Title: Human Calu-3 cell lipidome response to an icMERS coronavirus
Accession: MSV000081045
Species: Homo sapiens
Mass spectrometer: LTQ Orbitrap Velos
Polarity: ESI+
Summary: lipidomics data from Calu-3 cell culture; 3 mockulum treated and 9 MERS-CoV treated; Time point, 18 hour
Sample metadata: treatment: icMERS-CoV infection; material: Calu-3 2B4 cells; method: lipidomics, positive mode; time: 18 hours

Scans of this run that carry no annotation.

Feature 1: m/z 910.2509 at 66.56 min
```text
147.065 (33.39)
149.044 (67.55)
184.073 (49.22)
207.032 (29.06)
221.084 (100.00)
222.084 (34.16)
223.080 (45.23)
225.042 (33.88)
281.051 (45.31)
283.047 (43.52)
341.016 (67.13)
342.017 (47.98)
343.015 (80.87)
344.015 (30.02)
355.069 (65.06)
356.069 (55.47)
357.066 (83.10)
361.025 (40.41)
```

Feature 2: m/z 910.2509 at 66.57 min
```text
283.078 (11.06)
340.989 (12.95)
342.023 (12.21)
343.001 (27.25)
355.025 (33.80)
356.039 (21.64)
357.061 (53.91)
358.009 (15.73)
359.021 (14.68)
429.101 (40.32)
430.107 (46.44)
431.078 (100.00)
432.054 (48.55)
433.083 (37.99)
824.738 (15.76)
825.673 (13.86)
891.860 (18.00)
892.981 (23.03)
```

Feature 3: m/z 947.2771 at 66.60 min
```text
494.707 (8.97)
550.762 (12.33)
664.567 (9.32)
805.961 (12.31)
859.941 (12.77)
862.554 (14.21)
864.837 (10.68)
865.886 (50.87)
870.841 (10.11)
886.686 (22.33)
887.679 (27.04)
888.801 (22.70)
889.811 (22.73)
910.964 (17.15)
911.993 (24.23)
928.883 (100.00)
929.970 (67.54)
938.637 (9.32)
```

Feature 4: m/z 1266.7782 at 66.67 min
```text
629.451 (24.42)
656.528 (31.90)
657.440 (42.49)
684.602 (18.95)
685.640 (15.70)
843.050 (20.44)
857.008 (23.71)
1054.601 (17.13)
1094.508 (16.13)
1182.642 (16.00)
1206.432 (16.25)
1207.243 (13.95)
1208.102 (58.13)
1209.447 (21.53)
1237.100 (28.00)
1249.073 (49.95)
1250.153 (100.00)
1251.323 (25.40)
```

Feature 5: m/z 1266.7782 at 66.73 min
```text
603.635 (18.21)
628.657 (59.35)
629.680 (47.10)
656.759 (58.18)
684.747 (27.89)
938.146 (18.54)
984.716 (17.31)
1093.174 (25.41)
1151.243 (22.59)
1181.944 (24.90)
1204.307 (19.59)
1205.218 (19.97)
1207.167 (35.69)
1209.302 (25.24)
1223.138 (17.44)
1248.076 (33.60)
1249.161 (100.00)
1249.852 (27.84)
```

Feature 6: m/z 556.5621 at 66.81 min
```text
415.494 (3.67)
423.475 (4.09)
444.523 (4.43)
469.410 (3.84)
482.845 (3.67)
496.451 (7.71)
497.364 (6.37)
498.336 (9.05)
499.188 (5.89)
500.494 (9.66)
501.529 (6.79)
521.636 (8.65)
528.858 (3.80)
538.497 (44.78)
539.491 (91.31)
540.506 (6.31)
547.637 (10.22)
556.570 (100.00)
```

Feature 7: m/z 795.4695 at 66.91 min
```text
184.003 (20.61)
340.001 (19.28)
403.448 (40.94)
421.427 (100.00)
648.810 (7.69)
654.741 (8.08)
670.700 (6.40)
671.676 (7.23)
735.618 (52.13)
736.624 (25.09)
737.673 (6.47)
738.710 (9.96)
739.687 (11.31)
759.828 (4.50)
776.849 (13.09)
777.754 (33.07)
778.568 (22.54)
```

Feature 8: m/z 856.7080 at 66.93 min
```text
183.982 (100.00)
715.655 (4.51)
838.850 (7.73)
```

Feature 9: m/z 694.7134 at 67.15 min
```text
184.074 (28.60)
226.984 (25.09)
240.267 (27.31)
247.145 (21.17)
268.297 (21.90)
300.331 (21.01)
309.278 (71.52)
311.293 (100.00)
337.309 (69.24)
338.312 (96.78)
339.322 (64.21)
352.394 (43.91)
361.408 (22.52)
400.996 (25.14)
451.689 (23.74)
558.804 (21.71)
606.661 (32.45)
676.692 (70.29)
```

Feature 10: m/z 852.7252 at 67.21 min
```text
146.981 (34.64)
164.008 (4.70)
184.073 (100.00)
647.631 (35.23)
669.614 (19.27)
689.641 (4.55)
711.623 (4.94)
793.604 (73.58)
```

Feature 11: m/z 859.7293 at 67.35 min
```text
184.073 (11.38)
185.076 (3.13)
186.077 (1.61)
409.291 (2.08)
451.450 (0.62)
463.338 (1.80)
787.676 (1.07)
859.732 (100.00)
```

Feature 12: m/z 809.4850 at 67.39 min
```text
339.971 (17.31)
417.441 (48.95)
435.432 (100.00)
791.852 (5.53)
792.475 (11.05)
```

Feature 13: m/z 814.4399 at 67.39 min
```text
184.073 (100.00)
339.288 (39.38)
395.350 (7.24)
423.382 (18.68)
476.384 (7.33)
814.442 (35.13)
```

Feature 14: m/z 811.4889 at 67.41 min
```text
339.953 (21.92)
341.055 (9.99)
341.952 (14.01)
416.842 (6.88)
417.462 (48.56)
418.451 (53.26)
419.416 (39.77)
435.398 (96.83)
436.460 (100.00)
437.441 (86.97)
627.549 (11.13)
628.663 (8.05)
751.520 (84.27)
752.552 (55.13)
767.610 (16.08)
792.870 (18.96)
793.577 (47.18)
794.442 (31.84)
```

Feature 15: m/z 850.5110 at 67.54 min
```text
146.981 (38.87)
184.073 (100.00)
398.992 (8.98)
399.995 (11.26)
400.995 (25.88)
645.615 (17.72)
667.597 (13.89)
673.947 (4.17)
674.949 (11.52)
791.588 (42.60)
```

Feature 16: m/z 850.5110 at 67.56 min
```text
423.411 (5.20)
437.416 (5.59)
451.511 (5.64)
465.449 (7.22)
479.551 (5.03)
493.489 (7.06)
576.515 (5.71)
667.756 (5.35)
790.674 (4.11)
791.665 (100.00)
794.593 (4.78)
832.885 (15.39)
833.835 (9.08)
```

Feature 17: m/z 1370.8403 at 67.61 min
```text
654.490 (12.89)
1014.619 (12.58)
1198.548 (20.64)
1240.134 (12.91)
1260.097 (13.60)
1284.567 (17.54)
1286.952 (34.17)
1298.290 (14.22)
1309.408 (13.02)
1311.372 (15.66)
1312.307 (30.06)
1313.263 (12.58)
1313.925 (21.48)
1327.481 (15.23)
1329.607 (16.15)
1349.900 (14.32)
1353.395 (49.27)
1354.346 (100.00)
```

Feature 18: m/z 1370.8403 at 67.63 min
```text
716.341 (12.51)
760.711 (11.69)
764.700 (15.66)
788.572 (17.99)
807.694 (12.13)
818.841 (20.09)
819.935 (10.81)
1197.053 (12.87)
1226.044 (18.39)
1285.826 (22.16)
1310.334 (23.97)
1311.108 (35.57)
1312.693 (20.15)
1313.751 (10.08)
1315.224 (10.74)
1327.374 (12.75)
1353.045 (100.00)
1354.577 (12.37)
```

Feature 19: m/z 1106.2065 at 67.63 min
```text
296.331 (29.93)
297.334 (20.58)
298.337 (4.51)
534.597 (4.69)
535.600 (7.69)
536.603 (4.09)
552.607 (59.42)
553.610 (100.00)
554.613 (49.29)
555.615 (8.09)
```

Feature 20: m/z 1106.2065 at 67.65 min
```text
553.079 (44.07)
554.029 (100.00)
```

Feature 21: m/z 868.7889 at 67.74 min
```text
146.981 (17.85)
184.073 (100.00)
207.998 (12.04)
260.961 (8.42)
534.596 (5.09)
617.530 (8.03)
684.658 (4.17)
685.666 (31.05)
809.658 (16.81)
810.545 (38.77)
```

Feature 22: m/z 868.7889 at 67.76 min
```text
183.937 (5.47)
427.272 (8.23)
441.463 (4.38)
451.408 (12.28)
455.309 (11.54)
465.537 (8.31)
479.546 (7.51)
707.570 (9.76)
744.597 (5.78)
745.725 (8.95)
749.786 (4.25)
783.628 (26.20)
808.897 (14.44)
809.679 (77.49)
810.589 (100.00)
833.799 (5.18)
850.810 (24.46)
851.839 (18.99)
```

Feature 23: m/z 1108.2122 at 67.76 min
```text
296.330 (16.37)
297.333 (24.54)
298.337 (12.99)
535.599 (5.43)
536.602 (7.26)
537.606 (4.44)
552.607 (15.97)
553.610 (66.16)
554.612 (100.00)
555.615 (70.21)
556.618 (19.75)
```

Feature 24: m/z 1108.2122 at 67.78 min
```text
552.924 (25.51)
553.896 (100.00)
554.679 (89.79)
555.526 (56.30)
556.536 (10.09)
```

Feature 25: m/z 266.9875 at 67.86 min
```text
95.061 (7.83)
109.072 (5.74)
111.145 (5.73)
123.018 (15.01)
137.133 (6.20)
151.105 (5.48)
168.970 (27.32)
191.217 (5.70)
193.089 (5.27)
203.065 (8.18)
207.115 (12.93)
209.056 (9.48)
221.250 (6.24)
225.179 (9.75)
231.115 (14.53)
248.187 (56.20)
249.194 (100.00)
250.193 (10.28)
```

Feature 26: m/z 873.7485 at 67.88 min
```text
184.073 (14.29)
185.076 (1.47)
423.306 (1.50)
451.450 (0.72)
477.354 (1.55)
801.692 (1.22)
873.747 (100.00)
```

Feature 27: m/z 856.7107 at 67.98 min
```text
183.999 (100.00)
838.892 (4.85)
```

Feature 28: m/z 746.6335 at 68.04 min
```text
183.961 (35.67)
552.664 (100.00)
605.606 (12.73)
703.465 (7.53)
728.770 (13.70)
```

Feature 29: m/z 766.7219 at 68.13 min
```text
95.085 (4.52)
97.101 (4.59)
109.101 (4.70)
146.981 (18.54)
184.073 (100.00)
279.266 (4.69)
514.889 (6.56)
561.524 (4.61)
603.524 (5.13)
625.511 (6.24)
668.466 (4.48)
707.494 (10.48)
708.911 (11.27)
766.725 (19.81)
```

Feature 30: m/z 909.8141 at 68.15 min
```text
109.101 (7.34)
184.073 (100.00)
185.076 (23.96)
186.077 (7.42)
283.017 (13.17)
283.260 (4.13)
284.265 (6.54)
286.992 (4.71)
765.573 (8.76)
890.846 (4.08)
891.877 (4.92)
```
